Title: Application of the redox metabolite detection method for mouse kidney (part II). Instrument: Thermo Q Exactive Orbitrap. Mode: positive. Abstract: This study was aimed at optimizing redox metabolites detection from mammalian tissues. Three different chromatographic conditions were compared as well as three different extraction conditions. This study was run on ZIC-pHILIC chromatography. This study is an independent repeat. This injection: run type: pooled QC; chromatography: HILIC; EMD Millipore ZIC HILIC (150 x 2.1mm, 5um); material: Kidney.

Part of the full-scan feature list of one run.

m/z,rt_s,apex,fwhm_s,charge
449.014,623,7.0e4,11,-
239.149,623,6.9e4,37,-
321.129,623,6.8e4,9,-
140.126,623,6.7e4,108,-
387.011,623,6.5e4,9,-
144.928,623,6.5e4,20,-
427.032,623,5.5e4,13,-
145.986,623,5.3e4,33,-
142.123,623,5.0e4,39,-
168.946,623,4.8e4,11,-
182.190,623,4.4e4,52,-
280.092,623,4.3e4,9,-
268.191,623,4.2e4,33,-
229.236,623,4.0e4,24,-
177.055,623,3.4e4,20,-
199.123,623,3.1e4,11,-
283.140,626,2.3e5,15,-
162.929,626,1.3e5,17,-
431.166,626,8.3e4,17,-
203.223,626,5.5e4,20,-
489.398,626,5.1e4,28,-
287.135,626,5.1e4,11,-
233.042,626,5.1e4,11,-
316.188,626,4.8e4,13,-
256.263,626,4.8e4,15,-
136.950,626,4.7e4,11,-
415.043,626,4.6e4,11,-
371.101,626,4.6e4,26,-
250.086,626,4.3e4,17,-
322.910,626,4.2e4,9,-
117.139,626,3.9e4,17,-
186.944,626,3.8e4,11,-
189.149,626,3.4e4,15,-
457.158,626,3.4e4,13,-
120.972,626,3.4e4,11,-
122.060,626,3.0e4,9,-
250.051,628,2.0e5,28,-
490.074,628,1.7e5,13,-
277.139,628,1.4e5,20,-
512.056,628,1.2e5,11,-
436.143,628,9.1e4,13,-
214.032,628,7.7e4,22,-
253.008,628,7.4e4,17,-
337.160,628,7.2e4,15,-
349.135,628,5.3e4,20,-
298.176,628,5.2e4,9,-
176.165,628,4.6e4,9,-
280.105,628,4.3e4,37,-
225.196,628,4.3e4,13,-
239.128,628,3.6e4,17,-
122.006,628,3.5e4,9,-
145.170,628,3.5e4,11,-
248.088,628,3.5e4,9,-
217.107,628,3.2e4,9,-
262.150,630,2.0e5,15,-
207.972,630,1.5e5,13,-
241.985,630,1.3e5,20,-
300.095,630,9.8e4,9,-
219.966,630,9.6e4,11,-
383.105,630,9.3e4,11,-
205.022,630,7.1e4,15,-
275.171,630,6.6e4,17,-
241.948,630,6.1e4,9,-
281.149,630,6.0e4,13,-
263.967,630,5.8e4,9,-
293.084,630,4.8e4,11,-
300.038,630,4.7e4,9,-
170.118,630,4.5e4,9,-
277.180,630,4.2e4,11,-
286.176,632,1.7e5,13,-
309.166,632,1.2e5,15,-
204.134,632,8.9e4,9,-
364.994,632,8.6e4,11,-
221.000,632,8.6e4,13,-
348.991,632,8.4e4,11,-
278.098,632,7.1e4,13,-
422.225,632,7.0e4,9,-
201.964,632,6.2e4,17,-
197.984,632,6.1e4,9,-
295.101,632,5.7e4,11,-
314.147,632,4.8e4,63,-
353.207,632,4.7e4,9,-
97.029,632,4.5e4,17,-
448.364,632,4.0e4,24,-
120.966,634,1.5e5,17,-
424.065,634,1.5e5,11,-
446.047,634,1.5e5,11,-
343.012,634,9.9e4,13,-
179.982,634,7.1e4,13,-
347.229,634,6.7e4,11,-
299.932,634,6.4e4,9,-
169.086,634,4.6e4,28,-
343.934,634,4.3e4,11,-
118.069,634,3.9e4,11,-
185.117,634,3.8e4,9,-
415.043,634,3.7e4,9,-
170.129,634,3.3e4,15,-
220.004,637,2.2e5,17,-
284.080,637,1.9e5,17,-
305.949,637,1.2e5,15,-
444.961,637,9.8e4,11,-
424.986,637,8.0e4,9,-
253.118,637,7.4e4,13,-
403.926,637,6.7e4,9,-
271.105,637,6.5e4,17,-
325.160,637,6.0e4,17,-
424.039,637,5.6e4,9,-
352.114,637,5.5e4,13,-
402.056,637,5.4e4,9,-
375.927,637,5.3e4,9,-
384.150,637,4.8e4,11,-
758.222,637,4.7e4,30,-
290.171,637,4.6e4,17,-
138.091,637,3.9e4,11,-
572.489,637,3.7e4,11,-
302.171,637,3.2e4,9,-
198.906,637,3.1e4,9,-
283.019,639,1.6e5,20,-
263.124,639,1.6e5,20,-
321.952,639,1.1e5,15,-
177.958,639,7.1e4,15,-
423.900,639,6.8e4,13,-
347.948,639,5.3e4,11,-
272.160,639,5.0e4,11,-
176.924,639,4.9e4,9,-
434.143,639,4.6e4,9,-
275.934,639,4.6e4,9,-
198.113,639,4.4e4,15,-
257.153,639,4.0e4,9,-
212.212,639,3.6e4,9,-
237.108,639,3.4e4,15,-
111.117,639,3.3e4,9,-
335.074,641,1.7e5,13,-
243.027,641,1.4e5,33,-
203.007,641,8.8e4,20,-
263.053,641,7.2e4,11,-
336.057,641,6.5e4,13,-
218.984,641,6.1e4,15,-
136.931,641,5.9e4,17,-
285.200,641,5.2e4,11,-
109.101,641,4.1e4,15,-
168.123,641,4.0e4,22,-
230.175,641,3.9e4,26,-
479.908,641,3.7e4,9,-
354.867,641,3.6e4,9,-
262.907,643,1.9e5,15,-
300.892,643,1.3e5,17,-
240.925,643,9.4e4,17,-
380.858,643,9.0e4,13,-
176.962,643,6.4e4,17,-
179.991,643,6.4e4,15,-
340.268,643,6.2e4,53,-
195.968,643,5.9e4,11,-
278.269,643,5.7e4,44,-
158.922,643,5.5e4,20,-
280.162,643,4.2e4,15,-
229.236,643,3.5e4,11,-
268.103,645,2.8e5,24,-
653.132,645,8.4e4,13,-
214.032,645,3.8e4,11,-
324.059,647,3.4e5,30,-
223.075,647,3.0e5,15,-
383.229,647,2.8e5,15,1
522.204,647,1.2e5,17,-
289.176,647,1.1e5,13,-
333.177,647,1.0e5,20,-
312.116,647,9.9e4,13,-
394.012,647,8.4e4,20,-
338.977,647,7.7e4,22,-
414.972,647,7.6e4,17,-
371.101,647,6.2e4,13,-
322.999,647,6.0e4,20,-
297.144,647,5.9e4,9,-
304.150,647,5.9e4,9,-
204.087,647,4.2e4,20,-
145.986,647,4.1e4,28,-
156.138,647,4.0e4,39,-
261.037,647,4.0e4,11,-
408.975,647,3.8e4,9,-
703.575,647,3.7e4,15,-
120.066,647,3.7e4,9,-
512.949,647,3.6e4,9,-
170.118,647,3.2e4,11,-
260.160,650,2.9e5,15,-
274.176,650,2.9e5,15,-
527.159,650,1.8e5,17,-
372.952,650,1.5e5,30,-
273.037,650,1.4e5,15,-
377.113,650,1.0e5,11,-
398.994,650,8.6e4,20,-
316.994,650,8.6e4,20,-
348.140,650,8.4e4,11,-
464.912,650,6.8e4,17,-
948.215,650,6.3e4,13,-
436.934,650,5.9e4,13,-
302.071,650,5.9e4,15,-
442.930,650,4.4e4,13,-
550.218,650,4.4e4,15,-
115.095,650,4.2e4,48,-
112.051,650,3.8e4,13,-
230.027,650,3.3e4,15,-
257.090,652,3.3e5,15,-
561.193,652,1.9e5,15,-
233.149,652,1.9e5,20,-
275.171,652,1.5e5,15,-
313.029,652,1.5e5,15,-
346.041,652,1.4e5,15,-
307.026,652,1.3e5,20,-
237.016,652,1.3e5,13,-
301.017,652,9.3e4,22,-
427.040,652,8.2e4,13,-
244.079,652,7.7e4,20,-
525.017,652,7.7e4,13,-
323.011,652,7.2e4,22,-
232.043,652,6.6e4,11,-
411.075,652,6.3e4,9,-
386.993,652,6.0e4,13,-
115.075,652,5.7e4,11,-
509.039,652,5.2e4,13,-
333.086,652,5.0e4,15,-
339.140,652,4.8e4,13,-
262.151,652,4.8e4,11,-
246.985,654,2.2e5,13,-
557.122,654,2.1e5,13,-
226.128,654,1.9e5,20,-
219.027,654,1.9e5,15,-
411.114,654,1.7e5,17,-
469.050,654,1.4e5,13,-
262.050,654,1.3e5,30,-
257.124,654,1.2e5,24,-
482.998,654,1.2e5,15,-
300.075,654,1.1e5,15,-
453.198,654,1.1e5,13,-
130.086,654,8.2e4,52,-
399.081,654,8.0e4,15,-
279.072,654,7.9e4,15,-
237.028,654,7.1e4,17,-
174.992,654,5.7e4,35,-
449.022,654,5.4e4,15,-
411.062,654,5.3e4,11,-
547.000,654,4.7e4,11,-
162.076,656,1.9e5,11,-
260.044,656,1.8e5,22,-
508.004,656,1.7e5,17,-
244.066,656,1.6e5,22,-
226.056,656,1.3e5,22,-
274.975,656,1.2e5,37,-
400.147,656,1.2e5,15,-
259.010,656,1.1e5,24,-
205.082,656,1.0e5,15,-
246.145,656,1.0e5,28,-
144.066,656,9.5e4,26,-
281.030,656,9.1e4,17,-
562.156,656,8.9e4,15,-
268.967,656,8.6e4,22,-
243.033,656,8.3e4,22,-
273.144,656,7.6e4,20,-
365.083,656,7.6e4,20,-
529.972,656,7.5e4,22,-
176.103,656,7.2e4,24,-
189.123,656,6.1e4,35,-
116.071,656,5.7e4,26,-
206.067,656,4.9e4,9,-
154.086,656,4.8e4,133,-
185.117,656,4.6e4,28,-
254.175,656,4.3e4,9,-
186.185,656,4.2e4,20,-
121.966,656,4.2e4,24,-
139.075,656,4.0e4,39,-
185.165,656,3.8e4,13,-
214.032,656,3.8e4,9,-
180.087,656,3.7e4,15,-
589.045,658,3.1e5,15,1
258.145,658,3.0e5,22,-
422.036,658,2.6e5,15,-
181.008,658,2.3e5,35,-
368.122,658,6.8e4,11,-
426.992,658,6.3e4,9,-
106.086,658,5.0e4,24,-
212.165,658,4.6e4,26,-
315.095,658,4.4e4,11,-
131.118,658,4.3e4,17,-
611.027,660,1.4e5,17,-
424.041,660,8.2e4,15,-
304.161,660,6.5e4,15,-
654.061,660,5.7e4,11,-
147.080,660,4.5e4,30,-
141.139,660,4.5e4,20,-
405.300,660,3.4e4,11,-
237.170,660,3.1e4,11,-
253.118,663,1.7e5,15,-
147.113,663,1.2e5,39,-
395.025,663,4.2e4,9,-
506.100,665,1.7e5,20,-
271.140,665,5.4e4,9,-
309.984,665,5.2e4,22,-
226.159,665,4.3e4,22,-
193.122,665,3.8e4,9,-
342.170,665,3.4e4,11,-
405.162,667,9.9e4,15,-
616.051,667,6.3e4,11,-
288.155,667,6.3e4,13,-
307.150,667,6.0e4,28,-
115.964,667,5.3e4,17,-
170.118,667,5.0e4,9,-
139.075,667,4.6e4,26,-
338.342,667,4.3e4,13,-
727.123,667,3.5e4,9,-
612.182,667,3.5e4,11,-
152.056,669,2.2e5,15,-
403.171,669,1.8e5,13,-
402.077,669,1.3e5,13,-
506.007,669,8.6e4,15,-
347.167,669,8.5e4,15,-
290.146,669,8.0e4,13,-
442.043,669,7.7e4,15,-
220.137,669,7.3e4,13,-
430.011,669,4.9e4,11,-
179.991,669,4.9e4,50,-
121.065,669,4.0e4,26,-
277.150,671,3.2e5,15,-
104.103,671,1.8e5,11,-
408.029,671,1.6e5,15,-
305.182,671,1.1e5,20,-
334.124,671,1.1e5,15,-
104.101,671,7.7e4,24,-
247.165,671,7.7e4,11,-
464.025,671,6.2e4,15,-
179.064,671,4.7e4,33,-
448.350,671,4.6e4,24,-
230.175,671,4.5e4,20,-
168.123,671,4.0e4,22,-
180.102,671,3.8e4,13,-
372.545,673,3.2e5,15,2
766.065,673,1.3e5,15,-
317.150,673,6.5e4,163,-
380.241,673,5.7e4,213,-
234.144,673,5.2e4,15,-
327.078,673,4.3e4,9,-
217.107,673,3.9e4,13,-
109.101,673,3.4e4,9,-
259.113,673,3.4e4,9,-
278.064,676,8.1e4,13,-
348.140,676,7.7e4,17,-
106.114,676,7.2e4,22,-
142.123,676,6.0e4,37,-
183.138,676,5.4e4,17,-
195.968,676,5.0e4,54,-
325.160,676,4.4e4,13,-
138.091,676,4.1e4,11,-
383.229,676,4.0e4,11,-
293.134,676,3.9e4,9,-
167.154,676,3.9e4,11,-
230.964,676,3.8e4,17,-
118.069,676,3.4e4,15,-
205.155,678,3.4e5,20,-
104.110,678,3.0e5,22,-
283.019,678,1.5e5,15,-
187.000,678,1.1e5,22,-
261.155,678,1.1e5,17,-
261.037,678,1.0e5,33,-
320.109,678,8.9e4,17,-
465.051,678,8.1e4,9,-
135.080,678,7.2e4,131,-
182.085,678,6.6e4,33,-
399.224,678,6.0e4,11,-
371.102,678,5.4e4,22,-
243.026,678,5.4e4,11,-
183.102,678,5.4e4,161,-
201.973,678,4.7e4,52,-
392.166,678,4.6e4,11,-
136.931,678,4.6e4,44,-
121.966,678,4.4e4,24,-
246.922,678,3.5e4,9,-
471.060,680,2.4e5,13,-
250.051,680,1.7e5,26,-
104.135,680,1.3e5,24,-
385.208,680,9.3e4,11,-
315.059,680,8.5e4,9,-
504.997,680,7.6e4,13,-
227.100,680,7.4e4,15,-
342.091,680,6.2e4,11,-
372.066,680,6.2e4,72,-
684.203,680,6.1e4,133,-
198.113,680,5.2e4,31,-
115.095,680,5.1e4,161,-
208.982,680,5.0e4,24,-
148.114,680,5.0e4,24,-
333.334,680,4.9e4,54,-
238.180,680,4.8e4,48,-
489.398,680,4.5e4,11,-
145.986,680,3.9e4,28,-
405.300,680,3.2e4,17,-
104.078,682,1.1e5,24,-
321.067,682,1.0e5,13,-
550.218,682,7.3e4,30,-
104.114,682,6.9e4,13,-
90.091,682,6.7e4,54,-
357.283,682,5.6e4,67,-
612.183,682,5.4e4,11,-
